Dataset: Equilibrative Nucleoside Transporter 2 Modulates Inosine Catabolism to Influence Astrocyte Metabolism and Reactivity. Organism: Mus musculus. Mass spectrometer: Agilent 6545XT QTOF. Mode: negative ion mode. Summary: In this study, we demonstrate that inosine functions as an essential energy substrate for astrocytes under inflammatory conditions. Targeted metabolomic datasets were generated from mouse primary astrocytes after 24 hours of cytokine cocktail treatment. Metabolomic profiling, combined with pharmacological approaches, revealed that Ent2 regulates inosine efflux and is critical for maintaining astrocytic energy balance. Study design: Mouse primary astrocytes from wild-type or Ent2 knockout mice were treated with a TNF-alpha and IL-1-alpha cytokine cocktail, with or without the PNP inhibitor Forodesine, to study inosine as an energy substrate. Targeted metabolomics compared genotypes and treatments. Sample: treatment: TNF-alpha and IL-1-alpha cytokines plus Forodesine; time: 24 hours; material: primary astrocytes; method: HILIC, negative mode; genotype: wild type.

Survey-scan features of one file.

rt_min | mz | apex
1.49 | 344.0 | 7.4e2
1.49 | 130.0 | 2.6e3
1.50 | 80.0 | 6.1e2
1.51 | 124.0 | 2.7e3
1.52 | 239.0 | 1.4e4
1.52 | 115.0 | 4.7e2
1.52 | 208.0 | 4.6e2
1.54 | 71.0 | 4.6e2
1.65 | 141.0 | 1.2e3
1.66 | 269.0 | 3.7e2
1.69 | 69.0 | 3.6e2
1.71 | 134.0 | 2.8e3
1.77 | 77.0 | 6.6e2
1.78 | 121.0 | 1.3e3
1.78 | 217.0 | 3.9e2
1.80 | 165.0 | 5.1e2
1.80 | 112.1 | 4.9e2
1.83 | 135.0 | 1.0e3
1.84 | 119.0 | 5.9e2
1.87 | 198.0 | 6.5e3
1.87 | 92.9 | 2.0e3
1.87 | 94.9 | 1.1e3
1.87 | 237.0 | 9.1e2
1.87 | 134.9 | 6.3e2
1.88 | 258.9 | 3.4e3
1.88 | 135.0 | 1.2e3
1.88 | 166.0 | 1.0e3
1.88 | 189.0 | 9.1e2
1.88 | 257.9 | 7.1e2
1.88 | 181.0 | 4.6e2
1.89 | 200.0 | 2.5e3
1.89 | 97.0 | 1.6e3
1.89 | 199.0 | 1.3e3
2.07 | 199.0 | 8.4e2
2.09 | 258.9 | 3.4e3
2.09 | 257.9 | 7.0e2
2.09 | 203.0 | 6.8e2
2.09 | 97.0 | 4.8e2
2.09 | 134.9 | 4.0e2
2.10 | 146.0 | 1.1e3
